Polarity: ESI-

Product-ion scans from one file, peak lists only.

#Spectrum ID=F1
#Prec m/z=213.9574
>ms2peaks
[62.9614,3]
[78.9184,2]
[78.9571,100]
[80.9126,3]
[135.9753,4]
[138.9229,76]
[140.9393,4]
[156.9342,30]

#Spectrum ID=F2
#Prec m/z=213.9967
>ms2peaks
[41.9946,3]
[44.0000,3]
[45.9903,10]
[57.9701,3]
[59.0087,10]
[60.0131,7]
[61.9854,25]
[67.0144,3]
[78.9183,3]
[81.0425,3]
[82.0319,3]
[85.0246,100]
[111.0039,7]
[125.0040,3]
[129.0121,10]
[134.0076,14]
[142.9919,3]
[184.0299,7]

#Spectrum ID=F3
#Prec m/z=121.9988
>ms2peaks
[40.9988,13]
[41.9948,26]
[59.0100,26]
[60.0155,100]
[61.0087,13]
[61.0174,13]
[61.9857,65]
[63.9596,13]
[64.0045,13]
[66.0328,13]
[77.9655,13]
[80.0493,13]
[81.9547,13]
[90.0067,65]
[90.0146,26]
[92.0210,39]
[94.0291,26]
[94.0387,26]

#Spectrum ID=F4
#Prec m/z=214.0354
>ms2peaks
[78.9558,100]
[96.9698,33]
[98.0171,33]

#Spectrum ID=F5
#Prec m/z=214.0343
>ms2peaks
[59.0087,30]
[61.9821,15]
[68.0093,15]
[70.9917,30]
[72.0060,30]
[78.9145,60]
[80.9124,100]
[80.9579,15]
[92.0193,15]
[119.0301,30]
[120.0148,15]
[121.0205,15]
[142.9952,15]
[147.0348,30]
[149.0131,15]
[190.0314,30]
[212.0180,45]

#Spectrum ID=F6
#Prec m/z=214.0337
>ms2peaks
[59.0088,50]
[78.9171,100]
[80.9112,100]
[92.0235,50]
[147.0247,50]
[191.0386,50]

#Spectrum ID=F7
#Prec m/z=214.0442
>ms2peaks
[59.0087,30]
[61.9821,15]
[68.0093,15]
[70.9917,30]
[72.0060,30]
[78.9145,60]
[80.9124,100]
[80.9579,15]
[92.0193,15]
[119.0301,30]
[120.0148,15]
[121.0205,15]
[142.9952,15]
[147.0348,30]
[149.0131,15]
[190.0314,30]
[212.0180,45]

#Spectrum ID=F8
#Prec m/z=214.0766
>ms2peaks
[42.0002,93]
[59.0111,18]
[61.9845,6]
[78.9147,6]
[80.9127,12]
[85.0261,12]
[101.0235,12]
[128.0390,100]
[129.0172,6]
[214.0788,6]

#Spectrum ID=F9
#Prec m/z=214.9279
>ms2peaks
[59.0109,100]
[61.9822,9]
[71.0106,9]
[83.9260,17]
[84.9367,17]
[98.9540,17]
[100.9331,43]
[103.0001,9]
[116.9241,17]
[136.9372,9]
[155.0189,26]

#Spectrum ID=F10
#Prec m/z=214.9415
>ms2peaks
[59.0121,70]
[78.9546,100]
[154.9424,18]
[155.0227,35]
[196.9245,18]

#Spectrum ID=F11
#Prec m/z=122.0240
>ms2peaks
[51.0211,7]
[60.0133,4]
[78.0324,100]
[90.0080,3]

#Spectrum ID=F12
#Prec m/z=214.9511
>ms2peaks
[45.9904,8]
[46.9872,8]
[59.0110,100]
[79.9550,8]
[82.9418,15]
[92.0235,8]
[108.0178,8]
[136.9324,15]
[141.1242,23]
[154.9369,8]
[154.9491,15]
[155.0225,46]
[185.0249,8]

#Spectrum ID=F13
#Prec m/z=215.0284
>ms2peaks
[59.0109,40]
[61.9854,95]
[88.0366,100]
[155.0224,30]

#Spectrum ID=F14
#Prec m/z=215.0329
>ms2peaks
[40.0174,3]
[59.0110,26]
[61.9855,100]
[88.0354,28]
[155.0225,9]

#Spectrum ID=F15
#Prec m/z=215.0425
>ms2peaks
[41.9974,45]
[59.0110,100]
[61.9822,4]
[72.0025,4]
[73.0360,4]
[86.0199,4]
[111.0189,4]
[114.0236,4]
[115.0085,8]
[119.0318,8]
[129.0250,8]
[131.0617,4]
[136.9357,8]
[150.0548,4]
[154.9440,15]
[155.0260,55]
[155.1029,8]

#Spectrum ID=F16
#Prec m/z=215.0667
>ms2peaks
[59.0109,100]
[72.0048,8]
[74.0200,8]
[78.9532,23]
[136.9339,16]
[138.9194,8]
[139.9217,16]
[154.9403,16]
[155.0294,31]
[156.9358,8]
[157.9304,8]

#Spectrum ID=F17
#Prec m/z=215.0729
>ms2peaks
[42.9971,100]
[59.0121,21]
[85.0247,4]
[89.0189,17]
[103.0372,4]
[129.0330,94]
[155.0261,5]
[215.0753,4]

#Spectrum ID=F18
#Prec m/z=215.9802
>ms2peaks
[41.9928,6]
[46.9930,31]
[59.0110,51]
[61.9844,100]
[70.9953,18]
[72.0061,24]
[72.9868,6]
[74.0213,6]
[80.9088,6]
[80.9630,24]
[82.9571,18]
[88.0328,6]
[90.0104,6]
[114.9287,6]
[116.9773,6]
[134.0208,6]
[136.0211,12]
[136.9324,6]

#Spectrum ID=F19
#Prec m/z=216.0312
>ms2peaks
[46.9930,100]
[59.0067,9]
[59.0154,9]
[61.9845,17]
[61.9889,17]
[80.9114,17]
[96.0135,9]
[100.9263,9]
[116.0628,17]
[134.0210,9]
[134.0308,17]
[137.9360,9]

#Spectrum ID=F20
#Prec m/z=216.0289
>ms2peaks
[40.0165,20]
[58.9949,40]
[59.0089,61]
[61.9856,100]
[65.9974,20]
[96.0148,20]
[124.1133,20]
[126.1252,40]
[156.0182,20]
[161.0224,20]
[172.1097,20]
[173.0017,20]

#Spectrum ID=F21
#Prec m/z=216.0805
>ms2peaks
[43.0163,13]
[45.9904,13]
[59.0098,100]
[60.0132,13]
[61.9844,87]
[63.9886,38]
[73.0347,13]
[74.0224,25]
[89.0215,13]
[126.1251,25]
[126.1314,13]
[135.0019,13]
[144.0206,25]
[148.0421,13]
[155.9427,13]
[156.0285,38]

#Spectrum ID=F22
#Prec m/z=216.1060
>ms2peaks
[41.9966,100]
[42.9990,25]
[58.9949,51]
[59.0122,100]
[61.9879,100]
[65.9986,25]
[72.0074,25]
[80.9152,25]
[117.0155,25]
[117.0246,25]
[119.0151,51]
[126.1222,51]
[128.0152,25]
[156.0043,25]
[156.0219,25]
[173.0351,51]

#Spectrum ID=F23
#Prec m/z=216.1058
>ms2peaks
[41.9966,100]
[42.9990,25]
[58.9949,51]
[59.0122,100]
[61.9879,100]
[65.9986,25]
[72.0074,25]
[80.9152,25]
[117.0155,25]
[117.0246,25]
[119.0151,51]
[126.1222,51]
[128.0152,25]
[156.0043,25]
[156.0219,25]
[173.0351,51]

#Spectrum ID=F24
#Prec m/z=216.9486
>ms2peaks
[59.0109,100]
[61.9865,16]
[74.9754,5]
[77.0351,11]
[96.9586,21]
[121.0283,11]
[126.9029,5]
[157.0201,11]
[157.1151,11]
[157.1274,21]
[189.0657,5]

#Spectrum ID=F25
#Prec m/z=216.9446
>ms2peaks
[59.0111,100]
[73.0241,3]
[83.0468,3]
[99.9238,3]
[100.9319,15]
[110.9466,3]
[112.9879,3]
[116.9260,29]
[126.9413,3]
[126.9508,3]
[129.0269,3]
[146.0265,6]
[154.9390,3]
[156.9802,12]
[157.0224,15]
[157.1156,28]
[173.0112,3]
[173.0351,12]

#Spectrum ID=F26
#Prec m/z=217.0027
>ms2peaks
[59.0110,100]
[118.0267,2]
[146.0212,2]
[156.9765,6]
[157.1207,10]
[173.0331,7]

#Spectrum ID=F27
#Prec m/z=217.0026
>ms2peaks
[59.0110,100]
[118.0267,2]
[146.0212,2]
[156.9765,6]
[157.1207,10]
[173.0331,7]

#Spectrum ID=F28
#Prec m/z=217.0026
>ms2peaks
[59.0111,100]
[118.0254,6]
[129.0221,2]
[145.0380,8]
[146.0214,15]
[156.9784,4]
[157.0241,2]
[157.1208,18]
[173.0333,40]

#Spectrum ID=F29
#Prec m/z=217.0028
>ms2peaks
[59.0110,100]
[118.0267,2]
[146.0212,2]
[156.9765,6]
[157.1207,10]
[173.0331,7]

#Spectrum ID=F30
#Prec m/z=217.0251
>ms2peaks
[59.0110,100]
[146.0247,3]
[156.9783,10]
[157.1207,7]
[173.0313,9]

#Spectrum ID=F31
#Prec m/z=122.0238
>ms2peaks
[59.0057,2]
[60.0155,13]
[61.0131,2]
[61.9835,2]
[90.0054,7]
[92.0238,100]
[94.0238,2]
[95.0127,5]
[108.0137,2]
[122.0233,5]

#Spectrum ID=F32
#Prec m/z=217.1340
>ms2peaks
[41.9946,2]
[44.9940,2]
[57.0329,2]
[59.0109,100]
[61.9844,12]
[65.9950,2]
[77.0352,8]
[118.0358,2]
[119.0455,2]
[121.0299,5]
[127.1244,2]
[144.0391,71]
[146.0227,5]
[157.0220,11]
[157.1222,57]
[173.0384,3]
[202.1083,3]

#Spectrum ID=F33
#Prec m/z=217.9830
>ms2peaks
[58.0278,17]
[59.0098,17]
[61.9833,17]
[71.0071,17]
[78.9557,100]
[135.9735,17]
[146.0142,17]
[158.1191,17]

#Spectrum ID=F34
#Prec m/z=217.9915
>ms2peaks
[45.9904,5]
[58.0268,11]
[59.0099,32]
[60.0143,16]
[61.9845,29]
[65.9974,5]
[78.9571,100]
[114.9995,5]
[130.0310,11]
[133.0108,11]
[135.9802,16]
[147.0300,5]
[155.0051,5]
[157.1189,5]
[158.0311,5]
[158.1211,16]
[173.0293,5]
[174.0107,5]

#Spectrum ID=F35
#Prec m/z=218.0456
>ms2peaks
[45.9895,20]
[59.0099,100]
[61.9867,80]
[116.9227,20]
[128.0452,60]
[130.0598,40]
[147.0299,20]
[157.1206,80]
[158.0576,20]
[158.1264,60]
[175.0356,20]
[189.0139,20]

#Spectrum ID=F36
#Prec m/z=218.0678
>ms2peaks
[41.9966,12]
[58.9928,55]
[59.0111,52]
[60.0166,12]
[61.9868,56]
[64.9486,100]
[66.0067,19]
[69.0036,12]
[77.0342,12]
[77.0404,12]
[78.0374,25]
[99.0046,12]
[121.0242,12]
[130.0665,25]
[131.0348,19]
[158.0598,19]
[158.1197,19]
[159.0278,42]

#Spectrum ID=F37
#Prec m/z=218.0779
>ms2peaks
[87.0025,9]
[87.0142,17]
[88.0394,100]
[100.0092,35]
[130.0118,26]
[130.0198,26]
[130.0486,17]
[147.0231,9]
[158.1228,9]
[174.0310,9]

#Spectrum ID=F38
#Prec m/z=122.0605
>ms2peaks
[40.0164,5]
[41.9946,5]
[59.0087,26]
[60.0153,38]
[61.0139,5]
[61.9843,57]
[63.9571,5]
[64.0053,10]
[65.0105,10]
[65.9528,5]
[78.0395,10]
[81.9493,10]
[90.0063,100]
[92.0234,53]
[93.0301,10]
[94.0261,10]
[119.0300,21]
[122.0599,10]

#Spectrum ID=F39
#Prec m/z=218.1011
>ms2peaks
[42.0002,13]
[59.0100,13]
[71.0439,13]
[88.0382,51]
[99.0422,25]
[100.0052,100]
[116.0643,13]
[130.0152,51]
[156.0288,13]
[158.1160,13]
[174.0387,13]

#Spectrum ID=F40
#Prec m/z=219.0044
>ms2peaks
[43.0128,7]
[43.0183,7]
[59.0111,22]
[61.9812,7]
[87.0052,14]
[89.0217,100]
[157.1208,14]
[175.0507,7]
[203.1392,7]

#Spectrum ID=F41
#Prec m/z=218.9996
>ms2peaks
[41.9957,50]
[59.0100,100]
[85.0249,50]
[157.1193,50]
[203.1395,50]

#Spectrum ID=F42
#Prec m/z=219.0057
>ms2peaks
[46.9901,7]
[59.0099,38]
[59.0164,7]
[61.9856,100]
[64.9484,7]
[70.9953,14]
[72.0049,14]
[74.0225,20]
[80.9100,7]
[114.9784,7]
[119.0088,7]
[131.0344,7]
[132.0401,20]
[144.0426,44]
[157.0555,7]
[159.0310,20]
[175.0486,20]
[203.1429,20]

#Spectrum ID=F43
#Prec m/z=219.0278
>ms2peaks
[43.0128,7]
[43.0183,7]
[59.0111,22]
[61.9812,7]
[87.0052,14]
[89.0217,100]
[157.1208,14]
[175.0507,7]
[203.1392,7]

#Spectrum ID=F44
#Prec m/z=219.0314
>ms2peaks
[42.9961,18]
[59.0088,4]
[64.9461,4]
[68.9940,4]
[70.9917,7]
[72.0072,7]
[85.0065,4]
[87.0037,7]
[88.0328,4]
[100.0008,4]
[101.0022,100]
[103.0129,4]
[131.0103,42]
[133.0609,4]
[147.0315,4]
[175.0429,4]
[219.0313,14]

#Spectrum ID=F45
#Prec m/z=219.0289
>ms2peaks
[59.0119,50]
[61.9865,50]
[79.9524,50]
[110.9714,100]
[126.9029,25]
[147.0773,25]
[157.1151,50]
[163.1082,25]
[203.1306,25]

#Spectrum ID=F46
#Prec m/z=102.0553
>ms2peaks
[41.9956,50]
[61.9855,100]

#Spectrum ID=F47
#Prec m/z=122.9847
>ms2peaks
[45.9895,2]
[50.0010,2]
[59.0121,30]
[61.0152,2]
[61.9834,7]
[64.0067,7]
[65.0107,7]
[67.0215,2]
[76.9652,5]
[79.9539,100]
[90.0066,2]
[92.0196,2]
[94.9715,2]
[108.0311,2]
[119.0335,12]

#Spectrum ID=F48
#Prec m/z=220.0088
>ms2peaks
[45.9906,4]
[59.0112,9]
[61.9857,88]
[63.9406,4]
[90.0334,4]
[92.0198,26]
[94.0347,4]
[104.0483,4]
[120.0445,4]
[131.0300,7]
[132.0437,7]
[132.0534,4]
[135.0301,100]
[148.0375,4]
[158.0175,4]
[175.0231,36]
[176.0288,93]
[205.1240,7]

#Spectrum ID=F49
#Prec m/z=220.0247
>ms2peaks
[45.9885,15]
[59.0099,29]
[61.9867,15]
[120.0412,15]
[132.0434,15]
[175.0228,29]
[176.0377,100]
[205.1175,15]

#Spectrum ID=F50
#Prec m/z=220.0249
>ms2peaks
[45.9885,15]
[59.0099,29]
[61.9867,15]
[120.0412,15]
[132.0434,15]
[175.0228,29]
[176.0377,100]
[205.1175,15]

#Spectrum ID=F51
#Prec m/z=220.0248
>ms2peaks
[40.0157,3]
[60.0122,3]
[61.9856,87]
[64.9530,3]
[65.0084,3]
[88.0158,3]
[92.0210,67]
[104.0467,3]
[131.0362,6]
[132.0419,6]
[135.0282,100]
[136.9589,3]
[157.0047,3]
[158.0137,3]
[160.0342,3]
[175.0266,15]
[176.0303,70]
[205.1297,6]

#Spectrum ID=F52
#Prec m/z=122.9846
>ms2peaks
[41.0014,100]
[43.0182,100]
[59.0089,34]
[87.0064,66]

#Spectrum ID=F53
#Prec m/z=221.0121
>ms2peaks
[59.0110,58]
[76.9602,10]
[78.9583,20]
[94.9782,10]
[178.9741,10]
[202.9890,10]
[221.0085,100]

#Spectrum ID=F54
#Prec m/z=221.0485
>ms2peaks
[45.9895,5]
[59.0088,11]
[61.9867,100]
[80.9593,5]
[149.0049,16]
[149.0168,11]
[164.0775,5]
[178.9798,5]
[191.0544,11]

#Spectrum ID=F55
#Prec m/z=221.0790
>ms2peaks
[40.0165,3]
[41.9956,38]
[58.9959,3]
[59.0099,5]
[64.9485,3]
[67.0261,39]
[110.0337,100]
[177.0351,3]

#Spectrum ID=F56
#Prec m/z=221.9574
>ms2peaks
[59.0099,60]
[78.9558,100]
[96.9657,20]
[122.9998,20]
[178.9835,40]
[179.9797,40]
[179.9910,20]

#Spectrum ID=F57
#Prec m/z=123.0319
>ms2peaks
[40.9996,51]
[61.9856,100]

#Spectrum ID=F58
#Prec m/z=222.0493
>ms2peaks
[43.0145,4]
[59.0066,8]
[61.9811,4]
[67.0259,4]
[68.0255,4]
[89.0228,100]
[111.0291,4]

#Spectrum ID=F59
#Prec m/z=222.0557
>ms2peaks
[59.0110,100]

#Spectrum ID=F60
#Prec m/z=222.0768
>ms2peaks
[41.9947,34]
[59.0089,34]
[59.0153,34]
[61.9845,100]
[77.0341,66]
[78.0397,34]
[78.9534,34]
[79.9538,66]
[80.9619,34]
[122.0277,34]
[156.0936,34]
[160.0341,34]
[177.0499,34]
[179.9836,34]
[190.0454,34]
[222.0779,66]
